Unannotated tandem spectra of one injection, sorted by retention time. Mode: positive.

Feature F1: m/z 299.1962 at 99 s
#M/Z	Abund
299.1948	999
130.9386	119
281.2679	106
186.9991	81
243.0626	44
282.2579	19
251.2568	18
238.9916	13
102.0890	9
96.9496	9
136.9352	9
239.0055	9
254.2494	6
217.0176	6

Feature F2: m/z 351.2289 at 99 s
#M/Z	Abund
351.2297	999
293.1800	157
311.1941	37
232.9773	20
179.0692	13
81.0703	9
310.1464	6

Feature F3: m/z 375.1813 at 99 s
#M/Z	Abund
375.1828	999
315.1666	375
293.1806	279
300.2887	246
232.9837	59
334.2126	53
318.8966	52
318.9167	52
311.1862	52
116.9712	42
59.0647	22
118.0851	21

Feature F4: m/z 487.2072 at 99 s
#M/Z	Abund
487.2076	999
232.9840	352
367.1922	108
427.0112	96
250.9976	69
148.8876	61
146.8727	42
445.0254	42
324.9126	29
293.1796	22
427.0332	11
427.1988	11

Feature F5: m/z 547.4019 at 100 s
#M/Z	Abund
184.0731	999
293.1791	608
487.2071	343
185.0759	264
311.1885	93
529.3462	89
232.9818	64
124.9998	49
488.2675	44
86.0972	26

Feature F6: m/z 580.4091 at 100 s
#M/Z	Abund
522.3552	999
184.0732	490
580.4089	109
504.3442	35

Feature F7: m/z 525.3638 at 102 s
#M/Z	Abund
525.3633	999
184.0731	386
186.0777	232
185.0772	187
187.0808	65
507.3529	47
523.7146	21
331.2222	17
86.0965	14
125.0008	12
467.3224	9
87.0984	9
339.2897	9

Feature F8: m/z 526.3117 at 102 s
#M/Z	Abund
341.3063	999
272.2578	633
483.2488	579
421.2718	211
508.2980	195
385.2733	159
184.0744	152
327.1957	135
186.0792	105
164.0111	95
185.0793	78
363.2929	73
155.0097	66
332.3224	59
466.1378	56
354.2972	55
120.9656	55
188.0750	54
88.0403	53
518.3168	52
509.4138	51
89.0595	38

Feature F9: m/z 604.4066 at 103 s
#M/Z	Abund
546.3568	999
544.3369	805
184.0730	368
485.2661	154
604.4116	74
528.3479	51
339.2915	37
146.9813	29
587.4146	21

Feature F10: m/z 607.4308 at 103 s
#M/Z	Abund
293.1790	999
547.4048	802
311.1889	176
487.2047	99
353.2014	83
547.2299	20

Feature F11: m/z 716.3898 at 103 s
#M/Z	Abund
522.3573	999
184.0738	307
716.3835	184
544.3470	33
504.3427	32

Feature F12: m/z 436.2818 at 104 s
#M/Z	Abund
436.2814	999
376.1862	504
419.3394	176
419.3124	109
375.1794	83
394.1967	49
242.1744	48
149.0258	47
113.0593	47
383.3369	40
263.1988	37
294.1788	32
195.0396	27
401.3528	25
419.2234	21
418.3325	21
242.2780	21
395.1623	20
376.2137	20
373.3146	20
71.0856	19
401.3089	16

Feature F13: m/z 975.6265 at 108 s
#M/Z	Abund
522.3561	999
975.6402	361
496.3391	192
184.0727	84
544.3387	33
915.4662	21
504.3411	21

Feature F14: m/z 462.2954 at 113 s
#M/Z	Abund
343.1946	999
462.3022	686
402.2137	658
341.0157	195
344.1930	162
282.1856	160
342.2062	143
268.1636	138
445.3674	120
401.1980	114
281.1765	102
429.0998	81
429.0839	73
427.3045	63
445.1253	63
267.1620	60
321.2234	56
445.1454	53
325.0381	48
155.0096	48
445.3041	46
403.1423	44

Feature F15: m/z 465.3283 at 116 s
#M/Z	Abund
465.3331	999
59.0622	194
405.1947	142
345.2043	112
319.1920	74
195.0322	67
405.0883	65
343.1976	62
447.3291	51
430.0895	50
320.1953	50
448.1157	50
448.3414	38
303.2349	26
228.9640	26
185.0408	26
405.1751	23
217.0267	22
116.9720	20
285.1758	20
271.2060	20
459.3000	19

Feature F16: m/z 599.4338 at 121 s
#M/Z	Abund
319.1953	999
599.4371	513
489.2477	115
337.2073	107
241.2716	42
240.2681	34
300.2924	26
282.2786	25
488.2466	22

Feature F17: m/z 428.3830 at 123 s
#M/Z	Abund
308.1976	999
294.1815	410
428.3829	404
100.1129	393
368.2195	287
307.1958	245
59.0626	243
369.2115	174
326.2092	150
293.1808	134
312.1930	78
325.2095	71
411.3292	63
367.2148	49
368.2556	41

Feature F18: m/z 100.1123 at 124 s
#M/Z	Abund
55.0569	999
83.0876	787
100.1140	529
53.0413	37

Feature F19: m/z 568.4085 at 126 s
#M/Z	Abund
510.3551	999
184.0728	143
374.3037	133
568.4065	87
492.3462	72
104.1078	32

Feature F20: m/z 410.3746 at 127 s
#M/Z	Abund
410.3760	999
59.0629	552
149.0236	455
351.2558	121
393.2340	89
393.2685	41
261.1497	38
279.1606	36
307.1868	32
216.1267	30
115.0786	29
195.0383	23
113.1303	22
393.3140	20
71.0868	20
375.2522	19
100.1130	18
121.0284	18
352.3206	13
393.2048	12

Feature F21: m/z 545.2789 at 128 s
#M/Z	Abund
217.0172	999
545.2788	246
351.2498	135
486.2695	76
184.0739	29

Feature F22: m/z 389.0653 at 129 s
#M/Z	Abund
195.0364	999
116.9684	292
371.0568	188
389.0633	53
134.9789	46

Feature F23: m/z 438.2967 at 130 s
#M/Z	Abund
438.2975	999
239.1500	316
421.3494	232
266.2838	213
319.1950	126
284.2899	82
133.0870	80
420.2820	58
256.9625	57
149.0215	48
59.0627	46
89.0582	41
421.2212	37
195.0392	33
364.2647	33
403.2512	31
155.0092	31
421.2923	31
403.3179	30
378.2560	28
421.2559	27
195.1228	27

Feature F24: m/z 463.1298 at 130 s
#M/Z	Abund
281.0521	999
355.0722	660
223.0613	649
293.1768	648
297.0927	628
195.0347	460
207.0313	434
463.1367	407
345.2081	391
371.0975	324
427.2344	283
430.1057	218
403.1964	211
269.1303	207
445.1272	177
427.1662	174
425.1704	173
266.9935	172
351.1307	158
345.2229	143
223.0789	136
367.2090	134

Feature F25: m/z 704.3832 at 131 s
#M/Z	Abund
510.3569	999
184.0748	165
302.3084	98
492.3420	73
704.3829	67
376.2497	65
584.2214	38
376.3157	33
425.2810	33
207.9817	32
195.0329	32
104.1069	27
644.2474	24
644.4803	24
532.3401	22

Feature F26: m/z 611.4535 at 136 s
#M/Z	Abund
295.1951	999
551.4341	890
313.2058	233
611.4529	141
355.2177	87
569.4479	63
491.2283	42

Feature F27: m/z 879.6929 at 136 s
#M/Z	Abund
623.4534	999
879.7011	188
367.2116	56
293.1769	55

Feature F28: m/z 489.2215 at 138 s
#M/Z	Abund
489.2233	999
232.9844	257
294.9982	192
250.9912	79
148.8874	50
471.0046	46
195.0340	38
385.2155	23
146.8726	21
429.1465	20
319.1931	17
295.1868	16
294.0669	16
429.2406	15
388.1608	14
217.0175	10
217.0293	10

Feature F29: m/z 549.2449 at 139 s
#M/Z	Abund
489.2232	999
232.9826	243
507.2318	107
549.2471	83
293.0030	82
250.9919	53
311.0149	26
184.0748	24
295.1942	22
148.8877	20

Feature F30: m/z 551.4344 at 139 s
#M/Z	Abund
295.1940	999
551.4347	590
313.2054	196
491.2271	121
294.2592	27
489.2277	26
490.2184	24
331.2220	20

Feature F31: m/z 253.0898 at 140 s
#M/Z	Abund
195.0358	999
116.9677	731
59.0622	413
253.0892	108
134.9785	56
88.9373	34
114.9524	31

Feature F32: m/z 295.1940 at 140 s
#M/Z	Abund
295.1945	999
195.0352	163
237.0839	109
116.9686	80
196.0390	71
56.9667	19
117.9684	16
71.9522	11
276.9842	11
252.9514	11
134.9798	9
152.9859	8
110.9741	6
276.9632	6
251.1325	5

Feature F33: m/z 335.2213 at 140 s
#M/Z	Abund
335.2206	999
195.0285	49
300.2680	38
149.0223	11
84.0898	8
256.2325	7

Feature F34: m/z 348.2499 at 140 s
#M/Z	Abund
348.2534	999
113.0572	123
331.2839	115
239.2237	98
331.2441	97
288.0782	66
288.2124	66
331.2976	35
294.9045	33
113.0759	31
98.9841	29
313.2715	26
69.0387	24
55.0567	22

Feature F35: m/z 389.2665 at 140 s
#M/Z	Abund
195.0357	999
116.9672	296
371.0541	195
389.2704	140
134.9781	46
329.0073	30
329.2334	29
348.2526	27

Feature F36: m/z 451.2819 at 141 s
#M/Z	Abund
451.2769	999
59.0618	662
333.2099	418
195.0341	295
100.1125	286
352.3169	251
295.1930	191
331.2235	182
331.2408	182
434.1998	139
393.1320	132
391.2537	132
335.1324	122
434.3019	46
391.1700	44
371.2733	43
345.2112	41
329.2393	40

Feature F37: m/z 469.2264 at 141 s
#M/Z	Abund
469.2206	999
59.0622	782
349.2043	389
351.2369	171
343.2293	169
159.0865	57
275.1042	57
195.0315	32
411.2139	23
409.2158	23
328.2950	21

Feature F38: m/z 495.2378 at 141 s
#M/Z	Abund
239.0037	999
217.0203	695
301.2926	502
354.3063	442
495.2334	430
301.0793	215
184.0764	168
301.3112	161
301.2054	143
195.0341	115
354.3192	78
59.0677	71
195.0394	58
477.3212	45
105.1126	21

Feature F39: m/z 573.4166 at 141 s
#M/Z	Abund
453.1812	999
195.0347	896
217.0150	500
513.2089	439
471.1870	398
317.1888	212
256.9711	170
116.9679	155
513.1793	120
513.2416	116
453.2171	113
379.2744	103
379.3664	77
556.3658	62
514.2889	60
495.1827	59
217.0477	59
471.2046	58
453.1480	28
317.2529	24

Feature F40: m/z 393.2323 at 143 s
#M/Z	Abund
393.2364	999
333.2097	931
376.2585	427
217.0222	185
149.0227	182
340.2330	182
351.2160	82
306.9214	78
302.1773	72
181.0607	60
335.3072	58
167.0341	58
334.2139	52
358.2509	48
358.3043	48
151.0252	47
333.0857	46
333.2521	46
121.0265	35
311.1765	34
293.1926	33
135.1156	22

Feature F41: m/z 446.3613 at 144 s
#M/Z	Abund
345.2117	999
383.3362	348
446.3640	286
411.3244	268
326.2022	129
411.3499	91
386.2328	73
429.3470	71
363.2274	71
298.1920	55
410.1974	43
161.1301	40
59.0620	37
273.2361	35
429.3145	33
428.8898	33
428.9046	33
429.2318	33
327.2426	29
325.2035	29
105.0845	22
405.3156	21

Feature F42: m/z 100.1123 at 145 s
#M/Z	Abund
55.0571	999
83.0875	727
100.1143	546
53.0407	55

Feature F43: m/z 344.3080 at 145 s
#M/Z	Abund
344.3072	999
327.0781	221
268.2987	156
58.0670	44
215.0263	33
327.2054	19
251.0461	12
152.0607	12
252.2355	12
326.3057	10
241.2346	9
228.0961	8
195.0759	7
83.0844	7
133.0820	6
309.2560	6
229.0953	6
233.0453	6

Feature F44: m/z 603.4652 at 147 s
#M/Z	Abund
321.2102	999
603.4653	510
339.2207	169

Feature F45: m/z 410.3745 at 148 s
#M/Z	Abund
149.0229	999
410.3771	360
393.2272	344
59.0634	247
374.3040	174
115.0760	143
167.0317	116
279.1623	114
336.1847	96
393.3212	86
321.2023	62
71.0869	56
369.1528	56
261.1447	55
322.2159	52
393.2065	52
328.2140	47
113.1312	40
327.2222	31
328.2327	21

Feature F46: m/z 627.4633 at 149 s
#M/Z	Abund
345.2125	999
627.4581	989
344.2014	70
568.3141	63
363.2197	57
567.1859	54
567.3338	27
104.1093	23
361.0840	21
195.0358	21

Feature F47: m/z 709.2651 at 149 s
#M/Z	Abund
427.0114	999
709.2661	852
445.0235	233
324.9117	98
649.4664	97
651.4587	94
589.4838	75
547.3613	62
488.2833	52
427.2312	49
589.5068	36
184.0714	32
232.9840	31
518.2593	27
425.6646	24
673.1444	23

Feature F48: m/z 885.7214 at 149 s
#M/Z	Abund
603.4650	999
321.2104	522
885.7219	151
339.2226	91

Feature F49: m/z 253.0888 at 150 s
#M/Z	Abund
195.0358	999
116.9678	649
59.0625	453
253.0886	104
134.9783	51
152.9908	32
114.9518	25
88.9360	21

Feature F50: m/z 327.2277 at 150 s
#M/Z	Abund
327.2268	999
102.0932	46
251.0470	22
215.0222	12
153.0750	10
152.0627	10
103.0954	9
59.0674	7
309.2066	6
229.0989	5

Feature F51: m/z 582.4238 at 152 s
#M/Z	Abund
524.3708	999
300.2892	207
184.0728	123
582.4252	100
506.3607	63
104.1075	24

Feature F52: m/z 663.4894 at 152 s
#M/Z	Abund
321.2113	999
603.4671	945
339.2217	169
381.2358	76
663.4876	53
522.3224	29

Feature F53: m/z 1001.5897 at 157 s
#M/Z	Abund
1001.5877	999
879.4821	191
940.5371	148
897.5014	85
659.2880	62
520.2798	40
613.2225	20
958.5260	17
983.6130	17
958.5599	14
595.1958	13
448.9858	12
940.5907	11
983.5333	11
459.2154	9
915.5049	8
998.4168	7
969.8029	7
600.2361	7
922.5173	7
595.2302	6
941.4123	5

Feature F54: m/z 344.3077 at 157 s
#M/Z	Abund
344.3089	999
268.2982	138
327.0786	105
58.0673	44
282.2796	12
215.0243	10
241.2399	7
300.2977	6
251.0468	6
153.0733	6
327.1992	6
233.0331	5
228.0963	5

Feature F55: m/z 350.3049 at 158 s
#M/Z	Abund
350.3015	999
315.2792	377
333.2899	282
259.2614	53
241.2433	51
240.2421	44
126.0543	44
313.2673	36
314.2754	24
85.1029	23
57.0725	19
95.0866	18
70.0744	17
113.0614	17
257.2451	15
123.1164	13
332.2860	12
100.1119	11
258.2500	11
247.1984	11
89.0589	9
83.0875	8

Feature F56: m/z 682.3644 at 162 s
#M/Z	Abund
682.3611	999
637.3030	240
581.2440	126
525.1783	27
659.2742	14
337.0260	9
393.0874	9
680.1919	5
680.1701	5

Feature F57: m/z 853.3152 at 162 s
#M/Z	Abund
853.3128	999
659.2844	588
217.0184	304
677.2959	16

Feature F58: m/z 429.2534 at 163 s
#M/Z	Abund
429.2505	999
295.1956	867
313.2072	212
369.2292	212
309.2068	166
327.2178	74
371.0536	30
195.0351	23

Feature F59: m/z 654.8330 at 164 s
#M/Z	Abund
637.3049	999
581.2421	546
638.3094	373
525.1801	152
582.2465	143
337.0242	58
393.0857	49
469.1155	37
526.1831	26

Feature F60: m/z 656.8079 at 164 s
#M/Z	Abund
639.3107	999
583.2476	304
637.3049	193
640.3134	103
331.2859	100
582.2479	97
581.2403	90
527.1856	70
313.2740	67
526.1789	52
525.1786	36
654.3278	36
638.3094	33
584.2496	32
656.8109	32
348.3144	31
339.0242	25
393.0858	22

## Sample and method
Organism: Homo sapiens
Run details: method: positive mode QTOF; strain: HepG2; material: cultured liver cells
Data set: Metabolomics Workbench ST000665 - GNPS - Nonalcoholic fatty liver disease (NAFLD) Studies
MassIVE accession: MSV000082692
